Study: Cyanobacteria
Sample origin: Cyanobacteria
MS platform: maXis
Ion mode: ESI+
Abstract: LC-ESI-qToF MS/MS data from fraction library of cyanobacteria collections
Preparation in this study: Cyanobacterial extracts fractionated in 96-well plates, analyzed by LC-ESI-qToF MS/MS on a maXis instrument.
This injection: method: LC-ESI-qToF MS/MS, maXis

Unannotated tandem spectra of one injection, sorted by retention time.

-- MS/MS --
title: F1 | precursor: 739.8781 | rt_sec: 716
ProductMz  Int.
---------------------
158.966    254
161.012    117
197.076    183
213.071    208
226.950    406
297.117    142
301.118    167
302.128    117
311.971    117
319.222    122
385.221    205
427.285    114
430.904    117
455.304    170
469.309    145
470.922    114
483.332    150
511.366    165
512.378    122
525.373    251
526.372    119
549.185    122
567.442    178
568.421    147
570.441    122
579.425    170
591.433    124
609.429    999
610.437    505
611.446    178
655.481    195
656.579    142
669.437    122
702.856    127
721.556    195
737.633    119

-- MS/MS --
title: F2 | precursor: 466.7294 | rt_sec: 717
ProductMz  Int.
---------------------
158.965    379
214.242    379
242.283    768
243.285    712
294.943    379
398.080    342
410.369    352
419.245    416
451.343    435
464.291    999
464.520    462

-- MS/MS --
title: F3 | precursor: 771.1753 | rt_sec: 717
ProductMz  Int.
---------------------
90.977     71
113.118    61
151.146    69
158.964    317
162.079    65
214.155    68
226.949    999
226.982    86
231.096    68
265.951    68
293.209    68
294.941    105
334.277    61
362.919    178
363.939    65
378.339    118
389.248    92
430.909    238
433.175    69
476.191    65
498.903    289
507.282    65
565.130    77
566.887    387
570.326    66
611.498    61
634.874    140
643.936    66
672.570    85
702.870    77
706.620    201
708.537    65
729.617    80
767.518    100
769.462    91
769.564    68

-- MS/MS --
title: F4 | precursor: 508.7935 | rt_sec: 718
ProductMz  Int.
---------------------
158.079    617
204.981    481
226.955    617
243.072    777
254.283    752
256.294    740
260.127    543
264.267    580
270.315    715
282.307    493
283.044    456
284.817    555
300.892    567
304.972    555
306.886    469
309.825    530
333.914    444
370.399    481
371.165    715
374.898    629
375.156    456
381.301    592
395.219    604
421.220    481
451.784    469
465.532    456
469.331    506
482.317    592
492.479    641
492.533    481
493.477    543
503.115    456
505.457    493
505.539    999
506.382    506
506.519    629

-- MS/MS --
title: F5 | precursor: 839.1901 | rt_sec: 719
ProductMz  Int.
---------------------
73.995     97
158.962    213
226.951    999
227.953    94
231.993    80
237.109    80
291.195    77
292.200    104
294.940    80
355.310    75
362.929    265
411.213    71
430.914    232
432.911    77
447.266    72
453.885    77
498.900    105
499.906    133
522.603    91
551.512    125
565.264    74
566.890    354
568.889    80
583.414    108
585.444    149
586.452    155
587.464    75
598.019    88
634.872    162
702.860    394
733.351    74
757.011    74
770.862    80
772.905    78
837.557    72
837.586    82

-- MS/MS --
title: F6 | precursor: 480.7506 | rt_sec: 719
ProductMz  Int.
---------------------
166.086    438
206.897    548
226.951    329
228.265    438
242.286    999
256.293    536
283.110    536
301.213    475
370.307    438
411.274    475
441.295    378
442.292    512
449.347    427
478.149    682
479.250    427

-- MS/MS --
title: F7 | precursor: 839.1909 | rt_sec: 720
ProductMz  Int.
---------------------
145.136    95
147.111    87
158.963    234
160.967    87
176.141    101
218.929    129
221.083    91
226.953    999
227.956    103
228.954    141
235.208    109
279.164    87
291.197    278
294.943    159
303.196    113
309.990    91
359.246    97
362.928    93
423.237    97
430.913    169
431.925    99
438.507    87
498.900    139
551.503    99
566.891    254
585.462    354
634.877    222
702.867    332
702.969    93
706.632    131
757.572    93
770.844    135
789.749    89
811.641    121
837.572    179
837.676    97

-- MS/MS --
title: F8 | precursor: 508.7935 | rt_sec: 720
ProductMz  Int.
---------------------
158.979    566
170.093    578
178.999    578
185.885    457
192.163    433
218.105    566
226.949    530
254.284    903
265.275    578
281.266    493
293.132    422
301.933    566
311.924    433
364.709    433
371.155    722
381.193    422
381.419    542
381.796    433
394.805    482
439.148    518
440.259    457
441.300    843
443.216    433
474.476    530
490.534    482
494.420    493
500.670    530
503.769    445
504.434    433
505.338    578
505.384    493
506.389    433
506.423    506
506.551    999
507.270    530

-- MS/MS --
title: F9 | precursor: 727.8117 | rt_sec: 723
ProductMz  Int.
---------------------
146.113    150
226.951    220
235.129    119
245.228    119
249.201    122
309.181    177
320.864    131
338.915    134
339.230    141
355.267    134
363.167    150
377.287    122
385.917    134
427.102    144
448.927    131
455.240    125
474.411    119
484.962    137
560.573    119
658.498    144
660.790    235
685.433    999
685.520    134
686.436    483
687.436    287
688.447    134
698.987    162
699.460    125
706.594    144
710.540    119
711.447    156
724.446    125
725.030    122
725.450    199
725.523    287
726.023    168

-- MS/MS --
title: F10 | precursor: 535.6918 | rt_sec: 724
ProductMz  Int.
---------------------
110.118    345
130.015    278
227.008    248
252.299    285
263.229    308
263.316    315
264.985    338
266.028    293
271.212    360
289.246    323
289.859    285
329.324    308
352.891    300
354.209    315
355.431    285
385.271    293
413.354    368
454.890    278
471.439    263
492.668    278
532.500    383
532.598    999
532.683    315
532.989    360
533.456    308
533.496    751
533.603    766
533.695    210
533.953    390
533.966    383
535.685    188

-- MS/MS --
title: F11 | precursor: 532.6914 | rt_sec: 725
ProductMz  Int.
---------------------
90.997     277
159.003    299
227.008    999
228.002    314
231.147    277
262.922    357
263.194    263
295.015    263
309.876    292
363.016    387
398.456    284
431.031    270
434.994    328
446.677    372
453.927    263
465.306    299
468.264    277
471.915    277
485.469    277
489.916    284
490.132    284
525.360    357
529.327    343
529.444    379
529.512    270
529.927    284
530.408    365
530.452    336
530.498    292
530.656    306
530.913    277
530.972    306

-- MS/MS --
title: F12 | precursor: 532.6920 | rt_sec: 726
ProductMz  Int.
---------------------
108.020    141
185.006    149
215.978    179
221.192    145
227.060    999
237.883    225
268.093    160
293.276    172
295.077    191
311.662    191
327.048    141
329.251    153
329.395    175
330.679    160
337.090    160
384.921    168
401.313    156
406.044    153
406.244    175
413.506    141
415.041    172
416.953    164
427.134    141
431.126    141
468.471    187
472.014    153
492.711    217
493.732    172
517.545    156
529.808    183
530.058    187
530.569    191

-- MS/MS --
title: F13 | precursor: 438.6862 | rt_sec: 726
ProductMz  Int.
---------------------
185.982    538
357.319    999
369.322    584
371.340    953
384.367    799
401.058    538
435.492    722

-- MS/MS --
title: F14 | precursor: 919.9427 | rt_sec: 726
ProductMz  Int.
---------------------
159.036    503
291.245    346
342.395    327
355.069    366
363.100    581
372.335    346
448.445    849
477.489    999
491.474    372
505.507    398
506.512    627
507.512    333
508.523    353
519.525    405
520.490    659
521.465    425
534.518    470
535.506    764
535.522    574
536.500    405
536.534    444
540.544    327
551.531    803
552.532    653
560.493    411
562.554    366
563.533    725
564.546    372
578.570    835
592.560    672
604.560    451
609.561    548
651.590    483
902.991    477
904.001    457
918.007    614

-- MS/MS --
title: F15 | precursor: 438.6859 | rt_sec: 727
ProductMz  Int.
---------------------
149.097    585
173.105    622
205.060    622
217.031    658
227.058    365
228.218    694
273.198    609
277.279    426
287.233    439
301.320    999
304.153    463
304.760    536
353.899    634
359.364    426
369.257    548
371.341    877
372.342    536
386.469    585
391.383    560
407.372    500
410.060    451
432.411    439
436.481    560
436.672    512

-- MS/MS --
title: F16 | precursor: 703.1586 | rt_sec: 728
ProductMz  Int.
---------------------
57.932     56
159.039    445
159.067    70
164.204    60
206.190    57
227.061    733
295.080    141
307.288    53
363.103    462
364.105    54
389.444    64
431.121    999
431.182    65
432.127    66
433.125    53
449.943    74
462.471    56
499.146    222
500.145    61
501.166    54
504.046    84
551.594    70
567.162    312
568.152    62
570.593    54
591.663    131
631.750    56
635.186    182
665.835    58
671.311    64
673.737    53
683.854    54
698.453    64
699.834    90
700.348    102
700.916    93

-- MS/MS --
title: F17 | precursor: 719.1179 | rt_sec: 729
ProductMz  Int.
---------------------
169.125    509
175.046    361
175.117    379
186.229    490
212.764    398
214.256    527
217.018    426
227.059    694
231.056    574
243.045    426
289.105    370
295.082    435
363.111    444
369.448    370
405.101    416
447.101    602
463.520    398
480.787    370
497.520    675
509.503    398
509.844    370
511.689    463
512.166    537
516.151    370
522.870    416
529.572    416
580.132    398
586.863    370
616.725    389
649.857    426
653.795    435
681.316    426
698.963    407
715.992    426
716.777    629
717.150    999

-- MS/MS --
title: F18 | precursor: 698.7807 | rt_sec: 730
ProductMz  Int.
---------------------
159.040    135
175.120    107
227.060    999
253.192    70
257.223    87
293.105    68
363.103    126
363.140    76
405.386    98
431.121    432
432.519    66
435.479    81
499.163    159
499.707    83
526.499    81
535.995    65
560.662    70
567.164    186
575.754    74
591.673    78
599.861    76
625.826    72
626.832    76
630.813    129
635.178    74
639.805    66
643.854    70
648.853    68
655.588    68
664.778    74
671.951    68
682.991    65
694.362    79
696.840    85
696.971    66

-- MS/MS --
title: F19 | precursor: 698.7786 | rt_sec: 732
ProductMz  Int.
---------------------
159.039    166
227.060    999
243.292    92
254.199    68
264.277    62
266.100    87
271.106    73
333.002    68
337.367    78
353.009    72
363.098    150
389.369    88
421.092    65
431.122    436
493.740    78
564.782    72
567.155    401
602.808    70
607.185    72
610.067    93
618.205    75
621.694    77
628.726    63
630.809    63
631.820    60
635.183    72
656.235    70
665.758    82
666.693    77
669.770    62
695.620    62
695.828    67
695.935    63

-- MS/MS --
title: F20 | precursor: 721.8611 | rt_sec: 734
ProductMz  Int.
---------------------
190.930    204
217.226    220
227.061    656
251.251    208
315.182    171
331.330    175
353.069    167
375.352    187
377.278    249
433.500    187
448.120    359
449.138    220
462.540    163
464.743    175
476.522    183
480.785    167
495.802    192
516.137    228
517.133    196
521.396    167
545.427    187
556.776    163
597.163    179
611.470    175
650.805    204
685.764    587
686.769    444
687.570    187
687.764    200
692.689    228
718.841    200
718.894    175
719.164    999
719.892    962
719.945    249
720.166    938

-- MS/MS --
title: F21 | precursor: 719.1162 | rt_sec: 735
ProductMz  Int.
---------------------
99.089     374
159.037    279
175.022    265
177.074    319
214.253    319
221.219    326
227.059    999
277.326    387
315.373    319
319.376    258
363.406    279
375.425    265
380.094    299
418.002    285
421.092    258
421.505    313
423.460    292
429.861    319
431.104    265
438.346    265
448.123    401
449.112    326
449.522    279
466.766    353
508.825    306
509.054    313
516.147    455
547.648    333
649.812    835
650.811    265
653.740    313
671.812    408
681.712    258
697.827    272
715.874    367
717.136    489

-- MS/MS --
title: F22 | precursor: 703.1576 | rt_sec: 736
ProductMz  Int.
---------------------
91.015     81
136.181    85
159.039    473
161.047    83
205.091    87
209.049    85
227.058    825
228.057    117
229.064    196
263.289    113
287.264    87
295.074    81
301.351    87
329.055    87
363.099    158
401.030    83
402.133    85
431.125    999
432.111    133
447.528    129
497.179    93
499.142    310
544.632    83
557.058    81
566.270    85
567.161    133
570.762    162
576.666    89
635.196    138
640.732    95
655.996    123
669.796    121
670.297    107
700.332    81
700.822    87
700.946    138

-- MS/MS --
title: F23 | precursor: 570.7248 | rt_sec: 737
ProductMz  Int.
---------------------
91.028     477
130.050    465
159.033    363
161.047    443
208.224    397
208.963    613
225.222    602
227.060    999
228.062    488
229.121    488
231.032    488
279.331    500
295.080    386
301.275    443
301.320    568
339.048    431
355.347    522
363.104    908
431.129    409
433.137    318
435.434    431
436.194    465
439.365    409
439.468    534
465.739    420
485.431    465
522.820    579
523.811    477
532.788    409
567.904    352
568.865    704

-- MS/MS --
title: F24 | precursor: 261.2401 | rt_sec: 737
ProductMz  Int.
---------------------
47.972     895
62.911     749
179.069    999
219.202    853
241.195    978
259.242    666
259.268    708

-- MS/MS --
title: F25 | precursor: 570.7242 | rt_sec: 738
ProductMz  Int.
---------------------
159.040    250
189.075    256
227.061    999
228.063    232
255.260    232
272.330    262
287.280    339
295.079    386
296.086    238
301.154    268
302.129    286
363.102    404
364.105    713
365.113    476
371.352    268
431.121    232
432.115    321
433.127    256
435.388    238
437.346    262
437.419    238
469.366    238
519.738    244
522.815    315
523.808    256
534.093    244
539.391    262
539.756    256
567.898    404
568.580    250
568.896    333

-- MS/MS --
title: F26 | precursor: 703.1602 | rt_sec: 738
ProductMz  Int.
---------------------
135.066    84
159.039    638
163.114    89
184.176    71
195.233    87
227.058    999
228.068    87
229.064    142
263.288    73
293.283    91
295.081    135
363.099    354
431.122    903
432.132    96
433.131    100
465.751    84
495.499    148
499.141    180
551.589    75
553.601    71
561.109    80
567.163    356
569.167    76
570.146    71
570.761    100
592.658    80
612.784    75
663.760    137
669.792    96
672.766    82
685.760    91
692.840    84
699.328    73
699.794    75
699.994    94
700.941    140

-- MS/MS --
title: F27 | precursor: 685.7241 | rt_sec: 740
ProductMz  Int.
---------------------
227.057    354
683.764    999

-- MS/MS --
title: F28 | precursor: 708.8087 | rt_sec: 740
ProductMz  Int.
---------------------
119.135    47
159.040    48
201.043    46
201.140    50
227.063    71
242.123    55
371.351    59
431.117    125
439.297    60
439.417    268
440.419    105
441.433    64
492.035    58
495.506    808
496.506    301
497.836    47
551.595    402
552.595    124
567.175    51
591.830    64
607.686    238
608.691    94
637.190    45
639.206    43
651.782    57
663.775    999
664.777    183
665.245    48
665.780    78
666.803    55
672.746    49
705.815    100
706.146    64
706.490    49
706.865    58
706.919    43

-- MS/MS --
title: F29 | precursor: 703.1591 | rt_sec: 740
ProductMz  Int.
---------------------
133.125    89
159.040    525
168.822    80
195.175    91
209.049    80
227.061    999
228.067    193
363.098    452
372.907    93
383.322    76
431.123    930
432.113    78
432.141    87
433.140    80
439.414    213
494.807    94
495.501    529
499.141    340
551.593    242
567.165    289
567.569    94
572.730    131
607.688    136
632.666    74
635.176    89
661.764    85
663.775    378
669.786    114
683.599    76
699.337    94
699.855    96
699.922    82
700.088    78
700.338    85
700.813    100
700.920    102

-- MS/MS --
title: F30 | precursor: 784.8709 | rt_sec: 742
ProductMz  Int.
---------------------
105.118    51
122.154    999
123.152    179
124.149    67
125.151    48
153.201    45
227.061    168
266.099    49
448.130    40
500.179    48
516.134    72
526.499    43
545.214    44
551.590    47
555.613    40
584.144    48
649.811    63
664.798    45
685.763    137
686.768    59
687.776    53
703.206    45
781.901    57

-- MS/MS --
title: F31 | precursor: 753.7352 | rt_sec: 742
ProductMz  Int.
---------------------
159.041    56
166.141    52
227.061    58
271.225    50
329.391    45
337.174    47
337.259    46
363.095    61
365.119    58
371.352    46
387.396    56
406.433    45
437.380    45
466.272    51
514.665    46
526.047    45
534.089    46
557.683    51
583.637    46
615.760    48
621.318    51
635.177    48
655.354    48
655.631    49
685.767    999
686.769    410
687.777    123
695.694    59
709.725    565
710.726    375
711.722    645
712.726    214
713.727    79
750.931    51
751.011    47
751.836    71

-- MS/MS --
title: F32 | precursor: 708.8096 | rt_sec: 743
ProductMz  Int.
---------------------
439.413    214
440.415    65
495.504    672
496.509    194
497.510    47
551.593    376
552.597    141
553.599    46
607.684    126
608.685    71
663.774    999
664.776    421
665.779    147

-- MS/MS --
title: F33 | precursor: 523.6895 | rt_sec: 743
ProductMz  Int.
---------------------
165.000    812
225.992    921
227.059    999
252.887    656
252.988    703
273.076    765
294.828    750
353.087    656
368.136    624
382.857    890
385.381    781
409.495    624
420.952    874
432.133    624
440.335    734
461.786    609
466.971    640
467.772    734
482.129    734
482.741    671
496.348    703
499.141    640
504.809    687
520.823    609
521.659    671
521.830    968

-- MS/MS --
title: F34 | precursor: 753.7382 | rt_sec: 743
ProductMz  Int.
---------------------
315.195    51
331.304    47
347.310    56
363.111    73
430.678    57
451.375    57
470.531    57
486.290    54
499.555    51
572.562    54
574.101    57
600.552    47
684.728    54
685.765    999
685.855    74
686.769    691
686.858    51
687.569    56
687.772    237
688.465    47
688.799    60
693.680    171
694.672    78
695.686    109
695.819    54
709.723    715
710.727    444
711.722    859
711.920    52
712.723    447
712.848    48
713.576    52
713.737    120
714.727    54
750.781    90
751.912    57

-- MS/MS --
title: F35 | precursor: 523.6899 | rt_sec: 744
ProductMz  Int.
---------------------
184.971    704
185.976    819
227.059    884
240.755    753
252.084    917
280.943    917
289.311    737
317.262    655
331.012    737
363.128    639
363.352    901
366.005    770
370.385    786
381.383    639
385.360    999
385.838    639
397.248    737
409.338    786
443.444    672
446.386    803
452.941    737
455.881    753
479.554    737
499.537    704
511.431    737
512.273    688
521.699    770
521.808    851

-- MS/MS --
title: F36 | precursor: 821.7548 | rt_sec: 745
ProductMz  Int.
---------------------
91.020     78
146.152    83
157.171    95
159.039    299
159.185    72
160.184    74
161.185    109
163.202    138
227.060    101
244.058    95
287.243    87
311.057    85
321.024    85
340.423    101
363.105    215
379.077    76
393.121    80
399.444    80
431.128    89
435.096    74
532.603    85
559.714    80
646.846    85
650.760    80
685.295    99
685.765    999
686.767    378
687.778    103
707.279    78
751.814    80
755.951    76
786.912    76
804.908    83
819.497    76
819.851    76
819.936    80

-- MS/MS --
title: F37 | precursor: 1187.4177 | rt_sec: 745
ProductMz  Int.
---------------------
143.851    41
227.058    91
363.105    67
431.123    54
432.121    41
518.849    48
522.849    496
523.721    999
523.855    70
524.722    343
525.729    99
563.747    43
584.155    50
685.763    61
686.773    86
839.255    54

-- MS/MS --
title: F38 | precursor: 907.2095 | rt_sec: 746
ProductMz  Int.
---------------------
159.003    259
200.993    93
227.005    999
228.007    108
245.158    161
245.201    126
249.171    101
276.229    87
283.336    110
295.002    147
301.247    108
363.016    259
371.247    91
419.053    89
431.014    213
488.286    85
488.990    118
499.022    190
501.056    85
523.513    85
567.023    223
568.031    87
619.389    93
633.670    105
635.034    277
685.599    118
686.604    87
703.030    248
737.169    99
771.039    302
772.035    101
801.687    91
837.692    93
839.029    190
903.773    108
903.975    95

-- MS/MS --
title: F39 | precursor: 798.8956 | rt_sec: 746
ProductMz  Int.
---------------------
79.072     90
107.098    82
121.116    141
133.109    80
134.110    82
136.109    88
136.144    999
137.143    294
138.131    111
140.176    92
147.148    94
149.129    80
153.161    92
159.004    97
173.124    92
227.004    422
235.185    78
237.215    128
320.951    189
363.019    139
388.946    136
407.370    88
456.941    84
459.241    105
463.882    126
466.444    103
499.022    88
499.089    101
523.595    92
592.969    80
617.552    88
686.602    113
740.864    84
767.700    86
795.706    84
796.791    84

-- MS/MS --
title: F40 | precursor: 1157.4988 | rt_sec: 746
ProductMz  Int.
---------------------
155.994    57
227.006    180
257.024    58
314.138    57
361.303    66
363.016    157
365.141    58
405.008    76
446.999    54
472.043    57
487.491    54
494.684    999
495.689    255
495.760    52
496.686    103
499.025    105
635.035    51
680.591    52
685.604    60
726.944    58
738.618    66
740.659    57
804.428    57
841.506    64
853.778    67
873.569    58
885.011    52
907.034    54
926.915    54
970.228    52
970.519    67
975.572    52
1019.944   66
1090.384   84
1140.651   70
1154.061   61
